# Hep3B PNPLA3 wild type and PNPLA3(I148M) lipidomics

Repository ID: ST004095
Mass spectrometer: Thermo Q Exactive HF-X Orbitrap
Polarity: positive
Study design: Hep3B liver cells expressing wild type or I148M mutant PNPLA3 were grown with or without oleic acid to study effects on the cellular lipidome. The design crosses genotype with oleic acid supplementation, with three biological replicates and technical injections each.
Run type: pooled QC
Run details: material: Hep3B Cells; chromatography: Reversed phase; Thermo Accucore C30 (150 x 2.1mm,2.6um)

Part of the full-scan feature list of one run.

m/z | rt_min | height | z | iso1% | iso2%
687.6309 | 21.56 | 3.7e6 | 1 | 37 | -
967.6096 | 21.56 | 3.1e6 | - | - | -
639.5814 | 21.56 | 9.3e5 | - | - | -
290.2687 | 21.56 | 7.1e5 | - | - | -
468.3892 | 21.56 | 7.0e5 | - | - | -
974.9076 | 21.58 | 3.8e6 | 1 | 47 | -
578.5217 | 21.58 | 3.1e6 | - | - | -
1879.6695 | 21.58 | 1.8e6 | - | - | -
233.2115 | 21.58 | 1.4e6 | - | - | -
233.4625 | 21.58 | 1.3e6 | - | - | -
703.6542 | 21.58 | 1.0e6 | - | - | -
575.5033 | 21.58 | 1.0e6 | - | - | -
953.7928 | 21.59 | 7.2e6 | 1 | 57 | 26
924.5975 | 21.59 | 3.5e6 | - | - | -
941.2402 | 21.59 | 3.4e6 | - | - | -
925.5879 | 21.59 | 2.5e6 | - | - | -
942.2590 | 21.59 | 2.4e6 | - | - | -
1852.6528 | 21.59 | 1.9e6 | 1 | 131 | 85
700.6067 | 21.59 | 1.6e6 | - | - | -
233.2184 | 21.59 | 1.4e6 | - | - | -
679.6343 | 21.59 | 1.1e6 | - | - | -
704.6307 | 21.61 | 1.7e6 | - | - | -
549.4871 | 21.61 | 1.4e6 | - | - | -
760.5826 | 21.61 | 1.3e6 | - | - | -
956.8640 | 21.62 | 7.6e6 | 1 | 81 | -
713.6554 | 21.62 | 1.3e6 | - | - | -
202.5165 | 21.62 | 9.5e5 | - | - | -
496.4206 | 21.62 | 8.5e5 | - | - | -
1800.6239 | 21.64 | 2.1e6 | 1 | 158 | -
1826.6377 | 21.64 | 2.0e6 | 1 | 155 | 95
556.4419 | 21.64 | 9.7e5 | - | - | -
394.3524 | 21.64 | 9.3e5 | - | - | -
746.5622 | 21.64 | 9.0e5 | - | - | -
226.9586 | 21.64 | 8.8e5 | - | - | -
1023.9188 | 21.64 | 8.6e5 | - | - | -
927.7768 | 21.65 | 7.8e6 | 1 | 54 | 26
577.5187 | 21.65 | 7.3e6 | - | - | -
914.8823 | 21.65 | 4.3e6 | - | - | -
665.6548 | 21.65 | 4.2e6 | - | - | -
898.9198 | 21.65 | 4.0e6 | - | - | -
949.8948 | 21.65 | 3.0e6 | - | - | -
214.4442 | 21.65 | 1.9e6 | - | - | -
313.3211 | 21.65 | 1.7e6 | - | - | -
226.7075 | 21.65 | 1.5e6 | - | - | -
226.7143 | 21.65 | 1.4e6 | - | - | -
760.6758 | 21.65 | 1.2e6 | - | - | -
672.5264 | 21.65 | 6.4e5 | - | - | -
274.2737 | 21.67 | 2.4e6 | - | - | -
666.6004 | 21.67 | 2.2e6 | - | - | -
702.5357 | 21.67 | 1.2e6 | - | - | -
452.3942 | 21.67 | 8.9e5 | - | - | -
537.5350 | 21.67 | 8.2e5 | - | - | -
688.5210 | 21.67 | 7.4e5 | - | - | -
851.7882 | 21.67 | 6.8e5 | - | - | -
901.7627 | 21.68 | 5.9e6 | 1 | 53 | -
1036.9248 | 21.68 | 5.1e6 | 1 | 82 | 46
937.8637 | 21.68 | 4.7e6 | 1 | 41 | -
922.8733 | 21.68 | 3.6e6 | 1 | 46 | -
699.6027 | 21.68 | 3.2e6 | - | - | -
683.6572 | 21.68 | 1.9e6 | - | - | -
658.5956 | 21.68 | 1.8e6 | - | - | -
551.5033 | 21.70 | 3.3e6 | 1 | 44 | -
998.9053 | 21.70 | 1.7e6 | - | - | -
218.2112 | 21.70 | 6.4e5 | - | - | -
1538.4780 | 21.71 | 5.8e6 | - | - | -
1338.2728 | 21.71 | 4.5e6 | 1 | 94 | -
680.6342 | 21.71 | 3.8e6 | - | - | -
758.6809 | 21.71 | 3.4e6 | - | - | -
383.3670 | 21.71 | 3.1e6 | - | - | -
759.6751 | 21.71 | 2.3e6 | - | - | -
725.6873 | 21.71 | 2.2e6 | - | - | -
663.6083 | 21.71 | 2.0e6 | - | - | -
1990.9711 | 21.73 | 6.3e6 | 1 | 125 | -
1316.2945 | 21.73 | 3.1e6 | 1 | 111 | -
1332.2349 | 21.73 | 2.7e6 | - | - | -
1300.2614 | 21.73 | 2.4e6 | - | - | -
1309.2517 | 21.74 | 6.7e6 | 1 | 129 | 48
214.4404 | 21.74 | 3.1e6 | - | - | -
600.4679 | 21.74 | 1.2e6 | - | - | -
229.1950 | 21.76 | 7.3e6 | 1 | 20 | -
203.1794 | 21.76 | 6.3e6 | 1 | 14 | -
674.6710 | 21.76 | 6.2e6 | - | - | -
219.2106 | 21.76 | 4.7e6 | - | - | -
261.2574 | 21.76 | 3.5e6 | 1 | 24 | -
245.2262 | 21.76 | 2.8e6 | - | - | -
205.1949 | 21.76 | 2.4e6 | - | - | -
221.2263 | 21.76 | 2.4e6 | - | - | -
219.7604 | 21.76 | 2.1e6 | - | - | -
299.2731 | 21.76 | 2.1e6 | - | - | -
241.1948 | 21.76 | 1.9e6 | - | - | -
271.2416 | 21.76 | 1.6e6 | - | - | -
219.8721 | 21.76 | 1.4e6 | - | - | -
219.6492 | 21.76 | 1.3e6 | - | - | -
219.7666 | 21.76 | 1.2e6 | - | - | -
219.8776 | 21.76 | 1.1e6 | - | - | -
302.7897 | 21.76 | 1.1e6 | - | - | -
1027.9109 | 21.76 | 1.0e6 | - | - | -
273.2574 | 21.77 | 7.6e6 | 1 | 22 | -
247.2418 | 21.77 | 7.3e6 | 1 | 13 | -
233.2263 | 21.77 | 6.7e6 | 1 | 16 | -
201.1637 | 21.77 | 5.0e6 | 1 | 24 | -
217.1950 | 21.77 | 4.4e6 | 1 | 15 | -
313.2886 | 21.77 | 4.3e6 | 1 | 34 | -
746.6558 | 21.77 | 4.1e6 | - | - | -
285.2573 | 21.77 | 2.4e6 | - | - | -
255.2105 | 21.77 | 2.4e6 | - | - | -
235.2418 | 21.77 | 2.2e6 | - | - | -
327.3043 | 21.77 | 2.2e6 | - | - | -
207.2105 | 21.77 | 1.8e6 | - | - | -
737.6960 | 21.77 | 1.8e6 | - | - | -
386.3775 | 21.77 | 1.8e6 | - | - | -
219.6547 | 21.77 | 1.1e6 | - | - | -
249.2575 | 21.77 | 9.2e5 | - | - | -
369.3293 | 21.79 | 7.2e6 | 1 | 26 | -
371.4340 | 21.79 | 4.5e6 | - | - | -
367.2858 | 21.79 | 4.4e6 | - | - | -
218.9777 | 21.79 | 3.2e6 | - | - | -
651.6071 | 21.79 | 3.2e6 | 1 | 49 | -
673.5884 | 21.79 | 3.0e6 | 1 | 55 | -
218.8663 | 21.79 | 2.2e6 | 3 | 59 | -
219.0892 | 21.79 | 2.2e6 | - | - | -
369.3003 | 21.79 | 2.0e6 | - | - | -
1306.3302 | 21.79 | 1.5e6 | - | - | -
368.2804 | 21.79 | 1.4e6 | - | - | -
372.4459 | 21.79 | 1.4e6 | - | - | -
218.9842 | 21.79 | 1.3e6 | - | - | -
369.4104 | 21.79 | 1.2e6 | - | - | -
219.0957 | 21.79 | 9.9e5 | - | - | -
1324.1783 | 21.80 | 4.0e6 | 1 | 97 | -
628.4993 | 21.80 | 8.9e5 | - | - | -
220.2139 | 21.80 | 7.7e5 | - | - | -
1060.9247 | 21.80 | 7.6e5 | - | - | -
745.6564 | 21.82 | 7.8e6 | - | - | -
689.5627 | 21.82 | 1.0e6 | - | - | -
381.3515 | 21.82 | 9.7e5 | - | - | -
724.6612 | 21.82 | 9.5e5 | - | - | -
246.1010 | 21.82 | 5.7e5 | - | - | -
1062.9417 | 21.83 | 6.0e6 | 1 | 79 | 33
998.9099 | 21.83 | 3.1e6 | 1 | 61 | -
723.5113 | 21.83 | 1.4e6 | - | - | -
1005.8577 | 21.83 | 1.2e6 | - | - | -
273.1846 | 21.83 | 1.2e6 | - | - | -
1300.2609 | 21.85 | 4.5e6 | 1 | 112 | 48
1037.9291 | 21.85 | 4.4e6 | - | - | -
1276.1927 | 21.85 | 2.5e6 | 1 | 71 | -
1333.2478 | 21.85 | 2.3e6 | 1 | 95 | 59
1926.8557 | 21.85 | 1.6e6 | - | - | -
925.8182 | 21.85 | 1.4e6 | 1 | 67 | -
878.8132 | 21.85 | 9.4e5 | - | - | -
256.2634 | 21.85 | 8.4e5 | - | - | -
852.7984 | 21.85 | 7.2e5 | - | - | -
1398.2836 | 21.85 | 7.1e5 | - | - | -
663.4533 | 21.86 | 4.3e6 | 1 | 50 | -
419.3153 | 21.86 | 3.4e6 | - | - | -
739.7034 | 21.86 | 8.7e5 | - | - | -
584.4732 | 21.86 | 8.1e5 | - | - | -
743.6397 | 21.86 | 6.6e5 | - | - | -
1931.8196 | 21.88 | 6.1e6 | 1 | 144 | 107
1896.7602 | 21.88 | 4.5e6 | 1 | 124 | 89
301.2886 | 21.88 | 3.2e6 | 1 | 18 | -
210.3060 | 21.88 | 3.2e6 | - | - | -
1034.9113 | 21.88 | 3.1e6 | 1 | 68 | -
993.9362 | 21.88 | 2.6e6 | 1 | 91 | -
210.4175 | 21.88 | 2.5e6 | - | - | -
210.1945 | 21.88 | 2.2e6 | 3 | 51 | -
1290.2090 | 21.88 | 1.7e6 | 1 | 108 | -
210.3124 | 21.88 | 1.4e6 | - | - | -
707.6057 | 21.88 | 1.2e6 | - | - | -
210.2008 | 21.88 | 1.1e6 | - | - | -
1033.9681 | 21.88 | 9.8e5 | 1 | 85 | -
738.6983 | 21.88 | 9.3e5 | - | - | -
394.3527 | 21.88 | 7.6e5 | - | - | -
1313.1938 | 21.88 | 6.4e5 | - | - | -
625.5917 | 21.88 | 5.9e5 | - | - | -
1036.9253 | 21.89 | 5.7e6 | - | - | -
1272.1546 | 21.89 | 3.4e6 | 1 | 102 | 48
760.6721 | 21.89 | 1.1e6 | - | - | -
1006.8597 | 21.89 | 8.0e5 | - | - | -
890.8523 | 21.89 | 7.5e5 | - | - | -
1937.7777 | 21.89 | 7.1e5 | - | - | -
684.6572 | 21.89 | 6.6e5 | - | - | -
483.4079 | 21.89 | 5.9e5 | - | - | -
591.5706 | 21.89 | 5.6e5 | - | - | -
665.6233 | 21.89 | 5.6e5 | - | - | -
751.6364 | 21.91 | 4.3e6 | 1 | 57 | -
729.6592 | 21.91 | 2.9e6 | 1 | 51 | -
1476.3302 | 21.91 | 2.3e6 | - | - | -
864.8382 | 21.91 | 1.8e6 | 1 | 52 | -
1995.8530 | 21.91 | 1.2e6 | 1 | 161 | -
1376.2206 | 21.91 | 7.6e5 | - | - | -
1008.8954 | 21.92 | 3.0e6 | 1 | 85 | -
1411.2958 | 21.92 | 1.6e6 | - | - | -
1613.5068 | 21.92 | 1.5e6 | - | - | -
420.3184 | 21.92 | 9.0e5 | - | - | -
644.4944 | 21.92 | 7.9e5 | - | - | -
408.3680 | 21.92 | 7.5e5 | - | - | -
1042.9350 | 21.93 | 6.7e6 | 1 | 78 | 25
1007.8407 | 21.93 | 5.6e6 | 1 | 64 | 35
603.5343 | 21.93 | 5.1e6 | 1 | 46 | -
1955.7882 | 21.93 | 4.8e6 | 1 | 122 | 77
1028.9601 | 21.93 | 2.7e6 | - | - | -
977.9081 | 21.93 | 2.4e6 | - | - | -
996.0388 | 21.93 | 2.2e6 | - | - | -
1716.5617 | 21.93 | 2.0e6 | 1 | 79 | -
978.8990 | 21.93 | 1.7e6 | - | - | -
997.0544 | 21.93 | 1.5e6 | - | - | -
246.7228 | 21.93 | 1.3e6 | - | - | -
838.8226 | 21.93 | 1.2e6 | - | - | -
969.8855 | 21.93 | 1.1e6 | - | - | -
659.5980 | 21.93 | 1.0e6 | 1 | 61 | -
556.4417 | 21.93 | 9.3e5 | - | - | -
246.7303 | 21.93 | 9.0e5 | - | - | -
246.9739 | 21.93 | 8.6e5 | - | - | -
686.6559 | 21.93 | 7.1e5 | - | - | -
399.2504 | 21.93 | 6.6e5 | - | - | -
527.4350 | 21.93 | 6.3e5 | - | - | -
1929.7732 | 21.95 | 6.5e6 | 1 | 149 | 93
665.6549 | 21.95 | 4.2e6 | - | - | -
1001.9213 | 21.95 | 1.4e6 | - | - | -
246.9809 | 21.95 | 7.6e5 | - | - | -
637.6243 | 21.95 | 6.9e5 | - | - | -
1016.9187 | 21.97 | 6.7e6 | 1 | 63 | -
1903.7569 | 21.97 | 5.8e6 | 1 | 145 | -
577.5183 | 21.97 | 5.5e6 | 1 | 30 | -
952.2425 | 21.97 | 2.6e6 | - | - | -
961.9903 | 21.97 | 2.4e6 | - | - | -
702.6504 | 21.97 | 2.2e6 | - | - | -
570.4575 | 21.97 | 2.1e6 | - | - | -
970.6809 | 21.97 | 1.9e6 | - | - | -
953.2338 | 21.97 | 1.7e6 | - | - | -
540.4473 | 21.97 | 9.8e5 | - | - | -
438.3789 | 21.97 | 9.5e5 | - | - | -
961.4313 | 21.97 | 8.7e5 | - | - | -
240.4702 | 21.97 | 6.7e5 | - | - | -
302.7890 | 21.97 | 6.6e5 | - | - | -
615.4871 | 21.97 | 6.3e5 | - | - | -
981.8230 | 21.98 | 4.6e6 | 1 | 78 | 23
969.6647 | 21.98 | 2.6e6 | - | - | -
397.3823 | 21.98 | 1.2e6 | - | - | -
1599.4945 | 21.98 | 1.0e6 | - | - | -
240.2190 | 21.98 | 1.0e6 | - | - | -
240.2261 | 21.98 | 8.5e5 | - | - | -
716.6299 | 21.98 | 7.6e5 | - | - | -
1073.0224 | 21.98 | 6.4e5 | - | - | -
231.0932 | 21.98 | 6.2e5 | - | - | -
714.6576 | 21.98 | 6.0e5 | - | - | -
661.6123 | 22.00 | 8.0e6 | 1 | 52 | 10
1295.2343 | 22.00 | 3.3e6 | 1 | 95 | 54
1877.7427 | 22.00 | 2.5e6 | 1 | 147 | 91
1310.2542 | 22.00 | 2.5e6 | - | - | -
551.5026 | 22.00 | 2.5e6 | 1 | 40 | -
371.3677 | 22.00 | 1.8e6 | - | - | -
639.5821 | 22.00 | 1.0e6 | - | - | -
1626.5129 | 22.00 | 1.0e6 | - | - | -
512.3008 | 22.00 | 8.8e5 | - | - | -
851.7885 | 22.00 | 8.5e5 | - | - | -
1321.2485 | 22.01 | 4.3e6 | 1 | 93 | 56
633.5816 | 22.01 | 1.5e6 | 1 | 52 | -
700.6069 | 22.01 | 1.5e6 | - | - | -
1335.2638 | 22.01 | 1.4e6 | 1 | 94 | 86
282.2790 | 22.01 | 1.2e6 | - | - | -
352.2456 | 22.01 | 7.8e5 | - | - | -
1959.8479 | 22.01 | 6.7e5 | - | - | -
1573.4810 | 22.01 | 6.7e5 | - | - | -
1605.4513 | 22.01 | 6.6e5 | - | - | -
674.6196 | 22.01 | 6.2e5 | - | - | -
1347.2647 | 22.02 | 2.1e6 | 1 | 97 | 70
777.6513 | 22.02 | 1.5e6 | 1 | 67 | -
1412.3007 | 22.02 | 1.5e6 | 1 | 56 | -
482.4050 | 22.02 | 1.2e6 | - | - | -
1600.4987 | 22.02 | 1.1e6 | 1 | 75 | -
605.5485 | 22.02 | 8.7e5 | 1 | 62 | -
383.3306 | 22.02 | 7.7e5 | - | - | -
257.2261 | 22.02 | 6.7e5 | - | - | -
243.2105 | 22.02 | 6.4e5 | - | - | -
985.8920 | 22.04 | 5.6e6 | - | - | -
666.6584 | 22.04 | 1.9e6 | - | - | -
1437.3119 | 22.04 | 1.8e6 | 1 | 119 | 57
719.6493 | 22.04 | 1.5e6 | - | - | -
1851.7261 | 22.04 | 1.4e6 | 1 | 116 | 80
1689.5412 | 22.04 | 1.2e6 | 1 | 144 | 83
1528.3621 | 22.04 | 1.0e6 | - | - | -
926.5788 | 22.04 | 9.4e5 | - | - | -
1715.5598 | 22.04 | 8.7e5 | - | - | -
944.3091 | 22.04 | 6.0e5 | - | - | -
990.9053 | 22.05 | 3.9e6 | 1 | 57 | 29
955.8081 | 22.05 | 2.8e6 | 1 | 67 | 33
934.7931 | 22.05 | 1.0e6 | - | - | -
452.3945 | 22.05 | 7.4e5 | - | - | -
496.4207 | 22.07 | 9.2e5 | - | - | -
734.6808 | 22.07 | 8.3e5 | - | - | -
575.5035 | 22.07 | 6.9e5 | - | - | -
803.6670 | 22.07 | 6.7e5 | - | - | -
1038.9408 | 22.08 | 4.4e6 | 1 | 66 | -
635.5972 | 22.08 | 3.1e6 | 1 | 51 | -
607.5663 | 22.08 | 1.6e6 | 1 | 49 | -
658.5962 | 22.08 | 1.3e6 | - | - | -
579.5347 | 22.08 | 1.2e6 | 1 | 49 | -
760.6943 | 22.08 | 5.9e5 | 1 | 64 | -
214.4450 | 22.08 | 5.8e5 | - | - | -
1048.9247 | 22.08 | 5.7e5 | - | - | -
913.8193 | 22.10 | 6.3e6 | 1 | 67 | 20
929.7922 | 22.10 | 1.8e6 | 1 | 72 | 25
965.8984 | 22.10 | 1.7e6 | - | - | -
549.4874 | 22.10 | 1.0e6 | 1 | 31 | -
1825.7101 | 22.10 | 9.5e5 | 1 | 127 | 83
1050.9410 | 22.10 | 8.1e5 | - | - | -
468.3895 | 22.12 | 6.4e5 | - | - | -
1022.9132 | 22.12 | 5.9e5 | - | - | -
1005.8834 | 22.13 | 2.2e6 | 1 | 59 | -
1027.9395 | 22.13 | 1.3e6 | 1 | 68 | 30
663.6359 | 22.13 | 1.1e6 | - | - | -
1056.9522 | 22.13 | 8.0e5 | 1 | 71 | -
523.4724 | 22.13 | 5.9e5 | - | - | -
1295.2349 | 22.14 | 2.5e6 | 1 | 95 | 51
537.5353 | 22.14 | 9.2e5 | - | - | -
1024.9256 | 22.14 | 8.4e5 | 1 | 85 | -
656.6342 | 22.14 | 6.2e5 | - | - | -
979.8663 | 22.16 | 3.4e6 | 1 | 68 | 25
1030.9365 | 22.16 | 1.4e6 | 1 | 71 | 25
1026.9413 | 22.17 | 1.2e6 | - | - | -
1361.2809 | 22.17 | 8.9e5 | 1 | 115 | -
995.8394 | 22.17 | 7.7e5 | 1 | 75 | -
953.8509 | 22.19 | 1.8e6 | 1 | 69 | 25
675.6275 | 22.19 | 8.1e5 | 1 | 47 | -
1004.9295 | 22.19 | 7.2e5 | 1 | 49 | -
1090.9733 | 22.21 | 2.5e6 | 1 | 73 | 30
903.8195 | 22.22 | 1.3e6 | - | - | -
918.8844 | 22.24 | 2.0e6 | 1 | 65 | 22
313.1432 | 22.24 | 1.3e6 | - | - | -
403.2325 | 22.24 | 6.5e5 | - | - | -
1349.2810 | 22.25 | 3.3e6 | 1 | 97 | 55
1358.2710 | 22.25 | 1.7e6 | 1 | 122 | 63
215.1794 | 22.25 | 1.3e6 | - | - | -
287.2731 | 22.25 | 1.2e6 | - | - | -
273.2573 | 22.25 | 9.6e5 | - | - | -
679.6355 | 22.25 | 8.8e5 | - | - | -
247.2419 | 22.25 | 8.7e5 | - | - | -
752.6910 | 22.25 | 8.6e5 | - | - | -
233.2262 | 22.25 | 8.4e5 | - | - | -
753.6940 | 22.25 | 7.1e5 | - | - | -
261.2575 | 22.25 | 6.0e5 | - | - | -
1627.5268 | 22.25 | 5.5e5 | 1 | 89 | -
1380.2468 | 22.27 | 3.4e6 | 1 | 126 | 65
1047.9826 | 22.27 | 3.3e6 | 1 | 91 | 46
243.2108 | 22.27 | 1.7e6 | - | - | -
257.2263 | 22.27 | 1.5e6 | - | - | -
259.2419 | 22.27 | 1.2e6 | - | - | -
229.1950 | 22.27 | 8.4e5 | - | - | -
219.2105 | 22.27 | 7.4e5 | - | - | -
203.1794 | 22.27 | 7.0e5 | - | - | -
201.1637 | 22.27 | 6.6e5 | - | - | -
217.1950 | 22.27 | 5.8e5 | - | - | -
1396.2268 | 22.27 | 5.8e5 | 1 | 85 | -
724.5140 | 22.27 | 5.6e5 | - | - | -
892.8685 | 22.28 | 4.9e6 | 1 | 65 | 25
723.6783 | 22.28 | 2.1e6 | - | - | -
619.6019 | 22.28 | 1.5e6 | - | - | -
1063.9456 | 22.28 | 1.0e6 | - | - | -
722.6815 | 22.30 | 2.7e6 | - | - | -
1401.3121 | 22.30 | 2.5e6 | 1 | 122 | 82
1693.5740 | 22.30 | 1.6e6 | 1 | 126 | 73
285.2423 | 22.30 | 7.7e5 | - | - | -
748.6961 | 22.31 | 4.8e6 | 1 | 56 | 17
1070.9689 | 22.31 | 3.5e6 | 1 | 69 | 31
1035.8724 | 22.31 | 3.1e6 | 1 | 68 | 30
1036.9268 | 22.31 | 1.6e6 | 1 | 57 | -
603.5347 | 22.31 | 1.5e6 | - | - | -
1667.5587 | 22.31 | 9.9e5 | 1 | 105 | 60
1056.9900 | 22.31 | 9.6e5 | 1 | 81 | -
1041.9560 | 22.33 | 6.9e6 | 1 | 70 | 26
715.6603 | 22.33 | 3.4e6 | 1 | 54 | 16
1064.9571 | 22.33 | 3.4e6 | 1 | 77 | 32
747.6604 | 22.33 | 1.0e6 | - | - | -
593.5873 | 22.33 | 1.0e6 | 1 | 54 | -
1985.8378 | 22.33 | 9.4e5 | 1 | 173 | -
732.5485 | 22.33 | 8.0e5 | - | - | -
1038.9404 | 22.34 | 4.5e6 | 1 | 66 | -
1044.9527 | 22.34 | 4.3e6 | 1 | 73 | 32
1009.8558 | 22.34 | 4.0e6 | 1 | 67 | 26
1040.9550 | 22.34 | 3.8e6 | - | - | -
866.8525 | 22.34 | 2.2e6 | 1 | 65 | 22
577.5185 | 22.34 | 2.0e6 | - | - | -
1959.8166 | 22.34 | 1.4e6 | 1 | 103 | 105
1031.9749 | 22.34 | 9.9e5 | 1 | 47 | -
605.5493 | 22.34 | 6.4e5 | - | - | -
979.8977 | 22.34 | 6.3e5 | - | - | -
391.2837 | 22.36 | 1.3e6 | 1 | 35 | -
1006.8602 | 22.36 | 7.9e5 | - | - | -
672.5254 | 22.36 | 7.2e5 | - | - | -
487.0146 | 22.36 | 5.5e5 | - | - | -
724.6045 | 22.37 | 2.8e6 | - | - | -
779.6684 | 22.37 | 8.3e5 | - | - | -
661.6134 | 22.37 | 6.6e5 | - | - | -
1427.3277 | 22.38 | 3.0e6 | 1 | 121 | 60
383.3667 | 22.38 | 1.9e6 | 1 | 31 | -
243.2107 | 22.38 | 1.5e6 | - | - | -
1363.2945 | 22.38 | 1.1e6 | 1 | 115 | 76
203.1792 | 22.38 | 6.7e5 | - | - | -
509.4749 | 22.38 | 6.5e5 | - | - | -
